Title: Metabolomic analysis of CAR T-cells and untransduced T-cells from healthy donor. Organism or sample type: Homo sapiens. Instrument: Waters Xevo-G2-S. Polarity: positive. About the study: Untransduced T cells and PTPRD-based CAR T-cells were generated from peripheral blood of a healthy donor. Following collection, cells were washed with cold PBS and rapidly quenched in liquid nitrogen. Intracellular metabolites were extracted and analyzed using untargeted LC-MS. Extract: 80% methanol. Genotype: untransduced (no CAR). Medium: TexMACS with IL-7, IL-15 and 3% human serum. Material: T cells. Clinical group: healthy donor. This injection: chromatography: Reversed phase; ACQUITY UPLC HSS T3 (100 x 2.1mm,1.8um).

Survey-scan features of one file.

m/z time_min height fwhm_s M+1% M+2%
113.973 0.05 6.0e4 40 - -
158.016 0.09 5.2e4 36 - -
143.046 0.23 4.4e4 41 - -
132.014 0.59 4.6e4 37 - -
112.016 0.65 2.1e5 5 5 -
111.019 0.65 2.0e5 5 - -
151.048 0.65 1.9e5 6 - -
153.961 0.65 1.1e5 5 5 -
144.009 0.65 9.3e4 6 - -
230.908 0.65 7.3e4 6 - -
128.030 0.65 7.2e4 6 - -
123.051 0.65 3.8e4 6 - -
84.968 0.65 3.3e4 5 - -
153.046 0.65 3.3e4 6 - -
222.925 0.65 3.0e4 4 - -
182.917 0.65 2.8e4 4 - -
261.928 0.65 2.7e4 5 - -
238.903 0.67 2.1e5 5 - -
255.964 0.67 1.9e5 5 9 4
226.006 0.67 1.4e5 5 18 -
225.009 0.67 1.3e5 5 - -
263.954 0.67 1.3e5 5 15 78
344.905 0.67 1.3e5 5 - -
240.901 0.67 1.3e5 5 17 67
328.925 0.67 1.2e5 4 - -
182.977 0.67 9.7e4 5 - -
279.933 0.67 9.4e4 5 - -
267.951 0.67 6.7e4 5 - -
281.929 0.67 6.3e4 5 - -
129.990 0.67 6.1e4 5 - -
112.988 0.67 5.7e4 5 - -
167.026 0.67 5.6e4 5 - -
218.928 0.67 4.7e4 4 - -
152.048 0.67 4.0e4 6 - -
394.891 0.67 3.6e4 5 - -
192.956 0.67 3.6e4 4 - -
216.967 0.67 3.1e4 4 - -
184.976 0.67 2.8e4 4 - -
146.177 0.69 1.7e5 10 - -
129.149 0.69 1.4e5 10 - -
112.121 0.69 9.5e4 10 - -
458.893 0.69 7.2e4 4 - -
442.914 0.69 4.3e4 4 - -
312.946 0.69 4.0e4 4 - -
350.921 0.71 2.1e5 4 - -
203.240 0.71 2.0e5 12 13 -
418.914 0.71 1.8e5 3 - -
282.928 0.71 1.7e5 4 22 -
266.950 0.71 1.4e5 4 - -
554.901 0.71 1.4e5 4 - -
408.953 0.72 2.4e5 5 - -
356.938 0.72 2.2e5 4 - -
204.974 0.72 7.4e4 4 - -
274.965 0.72 5.0e4 4 - -
301.100 0.74 1.6e5 6 22 -
304.920 0.74 1.6e5 4 - -
191.091 0.74 4.3e4 5 - -
426.931 0.74 3.1e4 4 - -
294.963 0.76 2.5e5 6 - -
258.920 0.76 1.5e5 5 - -
310.938 0.76 1.2e5 4 - -
516.918 0.76 6.0e4 6 - -
182.917 0.80 5.1e4 9 - -
263.106 0.82 1.1e5 4 - -
285.090 0.82 8.8e4 4 - -
219.044 0.82 7.5e4 4 - -
175.133 0.82 7.1e4 7 - -
177.039 0.82 5.8e4 4 - -
265.952 0.82 5.4e4 3 - -
169.999 0.84 2.1e5 4 - -
341.056 0.84 1.7e5 4 - -
273.984 0.84 1.6e5 3 - -
287.961 0.84 1.3e5 4 - -
338.833 0.84 1.3e5 7 - -
229.998 0.84 1.0e5 4 - -
164.042 0.84 8.5e4 3 - -
447.876 0.84 8.4e4 3 - -
445.878 0.84 7.5e4 3 - -
356.805 0.84 7.5e4 6 - -
329.950 0.84 7.3e4 3 - -
152.044 0.84 7.2e4 4 - -
200.006 0.84 7.0e4 3 - -
461.024 0.84 6.8e4 5 - -
186.005 0.84 5.6e4 6 - -
169.071 0.84 5.3e4 3 - -
483.008 0.84 4.7e4 3 - -
312.008 0.85 2.0e5 3 - -
118.096 0.85 1.9e5 3 - -
398.794 0.85 1.6e5 7 - -
403.061 0.85 1.3e5 5 - -
453.960 0.85 9.6e4 3 - -
349.966 0.85 8.4e4 3 - -
289.963 0.85 8.3e4 4 - -
475.944 0.85 7.7e4 3 - -
523.029 0.85 4.2e4 4 - -
305.975 0.85 3.8e4 4 - -
142.959 0.87 2.2e5 9 - -
280.868 0.87 1.9e5 7 - -
342.874 0.87 1.8e5 5 - -
382.897 0.87 1.8e5 5 - -
404.880 0.87 1.6e5 5 - -
282.867 0.87 1.4e5 7 - -
238.881 0.87 1.3e5 7 - -
364.858 0.87 1.3e5 7 - -
300.886 0.87 1.3e5 5 - -
224.903 0.87 1.2e5 6 - -
340.830 0.87 1.1e5 4 - -
422.821 0.87 1.0e5 6 - -
400.837 0.87 1.0e5 5 - -
482.782 0.87 1.0e5 5 - -
296.844 0.87 9.5e4 7 - -
244.915 0.87 8.8e4 8 - -
358.849 0.87 8.6e4 5 - -
424.818 0.87 7.6e4 5 - -
298.842 0.87 7.5e4 6 - -
496.763 0.87 7.4e4 5 - -
322.873 0.87 7.4e4 5 - -
380.834 0.87 7.3e4 5 - -
402.835 0.87 7.3e4 5 - -
540.746 0.87 7.2e4 5 - -
498.757 0.87 7.0e4 5 - -
438.798 0.87 7.0e4 5 - -
420.855 0.87 6.9e4 4 - -
538.754 0.87 6.9e4 7 - -
598.712 0.87 6.8e4 5 - -
344.871 0.87 6.4e4 5 - -
426.863 0.87 6.3e4 4 - -
462.842 0.87 6.3e4 4 - -
400.790 0.87 6.2e4 4 - -
278.902 0.87 6.1e4 7 - -
398.871 0.87 6.0e4 6 - -
484.825 0.87 5.6e4 4 - -
596.715 0.87 5.6e4 5 - -
240.878 0.87 5.4e4 7 - -
458.803 0.87 5.4e4 4 - -
656.673 0.87 5.4e4 6 - -
556.721 0.87 5.2e4 4 - -
460.797 0.87 5.1e4 5 - -
524.850 0.87 4.9e4 4 - -
440.794 0.87 4.8e4 5 - -
416.813 0.87 4.8e4 4 - -
614.683 0.87 4.7e4 6 - -
590.660 0.87 4.7e4 5 - -
366.853 0.87 4.6e4 5 - -
320.890 0.87 4.6e4 4 - -
124.947 0.87 4.6e4 11 - -
350.867 0.87 4.5e4 8 - -
502.865 0.87 4.5e4 4 - -
266.899 0.87 4.5e4 8 - -
260.887 0.87 4.5e4 5 - -
554.724 0.87 4.2e4 5 - -
672.647 0.87 3.9e4 7 - -
418.808 0.87 3.9e4 4 - -
522.797 0.87 3.9e4 5 - -
442.837 0.87 3.9e4 4 - -
478.819 0.87 3.5e4 4 - -
352.904 0.87 3.4e4 4 - -
476.772 0.87 3.3e4 5 - -
382.831 0.87 3.2e4 5 - -
654.679 0.87 3.2e4 6 - -
714.635 0.87 3.1e4 4 - -
732.616 0.87 3.0e4 6 - -
474.777 0.87 3.0e4 5 - -
612.686 0.87 3.0e4 6 - -
500.801 0.87 2.9e4 5 - -
542.742 0.87 2.9e4 7 - -
520.806 0.87 2.9e4 5 - -
506.810 0.87 2.8e4 5 - -
558.717 0.87 2.7e4 6 - -
116.080 0.89 2.0e5 3 - -
542.789 0.89 4.1e4 5 - -
324.083 0.89 4.0e4 4 - -
582.109 0.89 3.6e4 5 - -
266.095 0.91 9.6e4 3 - -
144.114 0.91 6.7e4 4 - -
112.059 0.91 5.6e4 5 - -
217.085 0.91 4.3e4 4 - -
613.210 0.92 2.6e5 3 28 -
635.195 0.92 2.5e5 3 26 -
414.050 0.92 2.2e5 3 - -
137.057 0.92 2.0e5 4 - -
170.095 0.92 1.8e5 3 - -
364.095 0.92 1.7e5 3 - -
664.173 0.92 1.7e5 3 25 -
307.107 0.92 1.6e5 3 27 -
472.034 0.92 1.5e5 4 12 -
490.050 0.92 1.5e5 3 - -
657.178 0.92 1.5e5 3 - -
632.003 0.92 1.3e5 3 - -
248.169 0.92 1.3e5 3 - -
528.016 0.92 1.2e5 3 - -
494.030 0.92 1.1e5 4 - -
145.061 0.92 1.1e5 3 - -
430.033 0.92 1.1e5 3 - -
679.162 0.92 1.1e5 3 - -
460.059 0.92 1.0e5 3 - -
570.000 0.92 1.0e5 3 - -
241.174 0.92 1.0e5 4 - -
325.068 0.92 1.0e5 3 - -
591.991 0.92 9.8e4 4 - -
586.218 0.92 9.6e4 3 - -
391.022 0.92 9.0e4 3 - -
534.019 0.92 9.0e4 3 - -
686.155 0.92 8.9e4 3 - -
346.070 0.92 8.8e4 7 - -
513.030 0.92 8.7e4 3 - -
194.133 0.92 8.4e4 4 - -
222.103 0.92 7.9e4 3 - -
653.988 0.92 7.1e4 3 - -
202.196 0.92 7.1e4 3 - -
509.998 0.92 6.9e4 4 - -
409.041 0.92 6.9e4 3 - -
489.006 0.92 6.6e4 3 - -
368.055 0.92 6.5e4 7 - -
507.992 0.92 6.3e4 3 - -
179.063 0.92 6.2e4 3 - -
390.042 0.92 5.9e4 3 - -
415.044 0.92 5.3e4 3 - -
385.012 0.92 5.3e4 3 - -
452.030 0.92 5.1e4 3 - -
529.979 0.92 5.0e4 3 - -
134.071 0.92 4.4e4 3 - -
610.017 0.92 4.4e4 3 - -
647.984 0.92 4.3e4 3 - -
613.996 0.92 4.3e4 6 - -
432.030 0.92 4.2e4 4 - -
229.173 0.92 4.0e4 3 - -
542.114 0.92 3.8e4 3 - -
531.980 0.92 3.7e4 3 - -
516.020 0.92 3.6e4 3 - -
185.179 0.92 3.6e4 4 - -
751.971 0.92 3.6e4 3 - -
332.589 0.92 3.5e4 3 - -
199.048 0.92 3.5e4 3 - -
162.063 0.92 3.4e4 5 - -
250.112 0.92 3.3e4 3 - -
150.067 0.92 3.1e4 3 - -
200.990 0.94 5.5e4 11 - -
320.959 0.94 4.5e4 11 - -
171.163 0.97 4.5e4 14 - -
194.038 1.04 4.4e4 7 - -
258.953 1.04 4.1e4 11 - -
179.007 1.06 8.3e4 6 - -
604.089 1.08 3.4e4 9 - -
347.053 1.09 2.5e5 6 - -
369.037 1.09 1.2e5 5 - -
560.123 1.09 7.8e4 9 20 -
582.108 1.09 5.7e4 8 23 13
325.069 1.09 4.9e4 6 - -
526.997 1.09 4.9e4 7 - -
489.004 1.09 3.0e4 8 - -
363.022 1.09 2.7e4 7 - -
450.055 1.11 2.3e5 11 - -
364.095 1.11 1.4e5 6 13 -
386.078 1.11 9.9e4 5 - -
378.968 1.11 6.6e4 7 - -
408.061 1.11 4.5e4 5 - -
488.020 1.11 3.6e4 10 - -
248.169 1.11 3.2e4 5 - -
316.963 1.11 2.7e4 4 - -
352.083 1.13 2.2e5 5 13 -
133.042 1.13 2.0e5 5 - -
179.063 1.13 1.5e5 5 - -
150.070 1.13 1.3e5 6 - -
346.073 1.13 1.0e5 5 - -
259.000 1.13 8.8e4 7 - -
241.174 1.13 7.3e4 8 13 -
356.984 1.13 7.3e4 7 - -
222.103 1.13 7.2e4 5 - -
233.079 1.13 5.5e4 5 - -
466.035 1.13 5.2e4 15 - -
544.125 1.13 3.6e4 5 - -
393.050 1.13 3.5e4 10 - -
372.956 1.13 2.7e4 8 - -
307.108 1.15 2.0e5 5 25 -
451.046 1.15 1.8e5 4 17 -
613.211 1.15 1.7e5 4 28 17
429.067 1.15 1.6e5 4 - -
252.992 1.15 1.3e5 6 - -
349.087 1.15 1.2e5 5 11 -
241.100 1.15 1.1e5 4 - -
371.067 1.15 1.0e5 5 10 -
423.043 1.15 9.0e4 4 - -
409.053 1.15 8.6e4 3 - -
231.004 1.15 8.1e4 5 - -
635.195 1.15 8.0e4 4 22 -
198.052 1.15 7.7e4 6 - -
438.008 1.15 7.5e4 4 - -
473.031 1.15 7.5e4 5 - -
407.065 1.15 6.3e4 4 - -
394.016 1.15 6.1e4 4 - -
445.028 1.15 5.9e4 5 - -
313.088 1.15 5.4e4 4 - -
337.071 1.15 5.4e4 3 - -
467.019 1.15 5.1e4 6 - -
290.156 1.15 4.5e4 4 - -
132.998 1.15 4.3e4 7 - -
549.026 1.15 4.2e4 4 21 -
307.059 1.15 4.1e4 5 - -
328.984 1.15 4.1e4 8 - -
213.140 1.15 4.0e4 4 - -
510.260 1.15 3.9e4 4 - -
212.024 1.15 3.9e4 4 - -
277.009 1.15 3.6e4 7 - -
481.989 1.15 3.5e4 5 34 -
268.126 1.15 3.3e4 3 - -
219.114 1.15 3.1e4 6 - -
201.972 1.15 3.0e4 9 - -
218.156 1.16 2.0e5 4 - -
132.113 1.16 1.6e5 4 - -
291.093 1.16 1.4e5 4 - -
129.063 1.16 1.0e5 4 - -
345.082 1.16 7.8e4 4 - -
248.052 1.16 6.8e4 4 - -
191.038 1.16 6.4e4 5 - -
336.003 1.16 4.7e4 4 - -
205.045 1.16 4.4e4 5 - -
243.011 1.16 3.8e4 6 - -
366.161 1.16 3.8e4 4 - -
204.079 1.16 3.6e4 4 - -
364.147 1.16 3.5e4 4 - -
226.063 1.16 2.8e4 4 - -
292.010 1.16 2.8e4 5 - -
261.029 1.16 2.8e4 5 - -
135.014 1.20 3.5e4 12 - -
176.044 1.20 2.9e4 13 - -
248.963 1.21 2.7e4 9 - -
136.942 1.25 5.9e4 72 - -
216.071 1.27 2.7e4 9 - -
177.971 1.28 1.3e5 78 - -
175.005 1.30 5.9e4 13 - -
193.945 1.30 3.4e4 53 - -
613.211 1.35 1.1e5 6 31 17
308.111 1.35 1.0e5 4 - -
484.156 1.35 4.5e4 6 22 -
635.194 1.35 3.8e4 6 29 27
326.082 1.35 3.7e4 6 26 -
277.008 1.37 3.5e4 6 - -
231.000 1.37 2.9e4 6 - -
242.083 1.40 5.1e4 6 - -
156.993 1.40 3.0e4 7 - -
214.021 1.44 3.9e4 6 - -
136.085 1.49 2.2e5 5 9 -
165.068 1.51 2.2e5 6 11 -
182.096 1.51 2.2e5 6 12 -
123.056 1.51 8.9e4 7 - -
147.056 1.51 7.7e4 6 - -
119.059 1.51 6.6e4 6 11 -
611.076 1.55 2.7e4 21 23 -
608.140 1.57 9.7e4 16 22 5
427.025 1.57 7.0e4 22 - -
405.043 1.57 6.9e4 20 13 -
589.091 1.57 6.7e4 17 23 -
646.091 1.57 4.9e4 16 21 6
652.106 1.57 4.5e4 17 23 9
605.061 1.57 3.7e4 17 19 -
204.103 1.57 3.5e4 17 - -
630.122 1.59 9.0e4 16 22 -
344.086 1.65 4.0e4 6 14 -
444.067 1.67 4.5e4 57 15 -
218.156 1.69 8.3e4 5 12 -
136.073 1.71 3.3e4 40 - -
132.113 1.76 1.4e5 15 8 -
216.071 1.76 3.9e4 7 - -
503.968 1.81 4.0e4 43 - -
173.092 1.91 1.7e5 5 8 -
464.120 2.00 1.6e5 13 18 -
137.057 2.00 5.3e4 7 7 -
291.093 2.00 3.0e4 6 13 -
150.067 2.01 3.7e4 8 - -
182.000 2.24 6.2e4 90 - -
267.973 2.28 3.3e4 205 18 -
208.002 2.30 5.0e4 212 - -
236.958 2.30 4.9e4 124 - -
367.180 2.30 4.7e4 7 23 -
222.977 2.30 4.3e4 139 27 -
250.978 2.30 2.9e4 206 - -
488.277 2.32 5.1e4 8 27 6
173.092 2.39 9.4e4 8 7 -
194.969 2.39 5.2e4 45 - -
209.998 2.40 7.8e4 45 - -
309.962 2.44 3.2e4 198 - -
131.128 2.45 5.9e4 135 - -
194.133 2.66 5.3e4 44 13 -
367.180 2.68 6.3e4 6 20 -
247.149 2.78 9.0e4 7 15 -
252.093 2.81 3.0e4 7 13 -
103.063 2.88 1.6e5 13 11 -
149.072 2.88 8.8e4 13 12 -
118.075 2.88 6.4e4 14 - -
131.060 2.88 5.4e4 13 12 -
380.180 2.88 3.9e4 5 20 -
250.059 2.88 3.5e4 14 13 -
135.091 2.88 3.2e4 13 - -
172.993 3.05 1.3e5 180 - -
258.971 3.07 3.8e4 167 - -
380.180 3.15 3.3e4 6 17 8
302.221 3.39 4.8e4 8 17 -
384.146 3.41 2.9e4 5 - -
220.135 3.46 9.8e4 11 12 -
